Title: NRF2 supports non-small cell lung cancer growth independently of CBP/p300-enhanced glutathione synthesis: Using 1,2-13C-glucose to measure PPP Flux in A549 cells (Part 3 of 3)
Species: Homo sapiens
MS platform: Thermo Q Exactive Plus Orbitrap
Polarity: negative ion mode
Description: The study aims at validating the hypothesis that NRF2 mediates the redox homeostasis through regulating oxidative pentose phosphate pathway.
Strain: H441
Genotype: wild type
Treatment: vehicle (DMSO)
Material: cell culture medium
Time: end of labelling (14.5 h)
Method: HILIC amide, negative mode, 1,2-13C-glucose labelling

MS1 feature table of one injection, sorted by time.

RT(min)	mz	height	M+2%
2.75	200.094	3.1e5	-
2.75	196.062	2.5e5	-
2.75	188.093	1.7e5	-
2.75	165.077	1.7e5	-
2.75	239.105	1.6e5	-
2.75	197.083	1.5e5	-
2.75	227.105	1.0e5	-
2.75	152.082	9.3e4	-
2.75	278.116	7.7e4	-
2.76	161.082	3.3e5	-
2.76	82.040	3.3e5	-
2.76	116.933	1.8e5	-
2.76	238.058	1.1e5	-
2.76	164.065	9.5e4	-
2.76	171.077	9.5e4	-
2.76	116.971	8.2e4	-
2.76	169.876	2.1e5	-
2.76	194.973	1.7e5	-
2.76	80.024	1.6e5	-
2.77	173.082	5.4e5	-
2.77	142.040	3.2e5	-
2.77	65.997	2.8e5	-
2.77	117.020	2.8e5	-
2.77	160.062	2.5e5	-
2.77	67.029	2.1e5	-
2.77	158.071	1.7e5	-
2.77	204.088	1.6e5	-
2.77	172.070	1.2e5	-
2.77	103.029	7.7e4	-
2.77	105.045	1.2e6	-
2.77	134.035	1.1e6	-
2.77	97.039	1.0e6	-
2.77	123.055	1.0e6	-
2.77	133.051	9.6e5	-
2.77	116.024	9.4e5	-
2.77	95.024	8.6e5	-
2.77	107.024	8.6e5	-
2.77	110.035	8.2e5	-
2.77	150.066	8.1e5	-
2.77	82.029	7.5e5	-
2.77	144.056	7.5e5	-
2.77	147.067	7.0e5	-
2.77	175.062	6.8e5	-
2.77	121.040	6.2e5	-
2.77	134.071	5.7e5	-
2.77	104.024	5.5e5	-
2.77	149.046	5.2e5	-
2.77	189.077	5.1e5	-
2.77	108.019	5.0e5	-
2.77	177.077	5.0e5	-
2.77	178.061	4.8e5	-
2.77	162.066	4.7e5	-
2.77	202.073	4.5e5	-
2.77	161.046	4.4e5	-
2.77	172.062	4.2e5	-
2.77	187.062	4.0e5	-
2.77	108.055	4.0e5	-
2.77	146.035	3.9e5	-
2.77	164.046	3.8e5	-
2.77	119.024	3.7e5	-
2.77	96.055	3.5e5	-
2.77	205.072	3.4e5	-
2.77	133.040	3.3e5	-
2.77	173.046	3.3e5	-
2.77	81.045	3.1e5	-
2.77	139.050	3.1e5	-
2.77	93.008	3.1e5	-
2.77	125.034	3.1e5	-
2.77	111.019	3.1e5	-
2.77	184.062	3.0e5	-
2.77	190.073	2.9e5	-
2.77	216.089	2.8e5	-
2.77	137.035	2.8e5	-
2.77	156.056	2.8e5	-
2.77	135.055	2.7e5	-
2.77	94.029	2.6e5	-
2.77	166.061	2.5e5	-
2.77	179.057	2.4e5	-
2.77	143.035	2.4e5	-
2.77	169.051	2.3e5	-
2.77	188.057	2.3e5	-
2.77	228.089	2.2e5	-
2.77	152.046	2.2e5	-
2.77	174.066	2.1e5	-
2.77	193.072	2.0e5	-
2.77	174.078	2.0e5	-
2.77	192.077	1.9e5	-
2.77	135.019	1.9e5	-
2.77	191.057	1.9e5	-
2.77	99.019	1.8e5	-
2.77	180.077	1.8e5	-
2.77	140.045	1.8e5	-
2.77	190.062	1.8e5	-
2.77	164.082	1.8e5	-
2.77	150.030	1.8e5	-
2.77	110.024	1.6e5	-
2.77	98.035	1.6e5	-
2.77	169.061	1.5e5	-
2.77	241.084	1.5e5	-
2.77	200.057	1.5e5	-
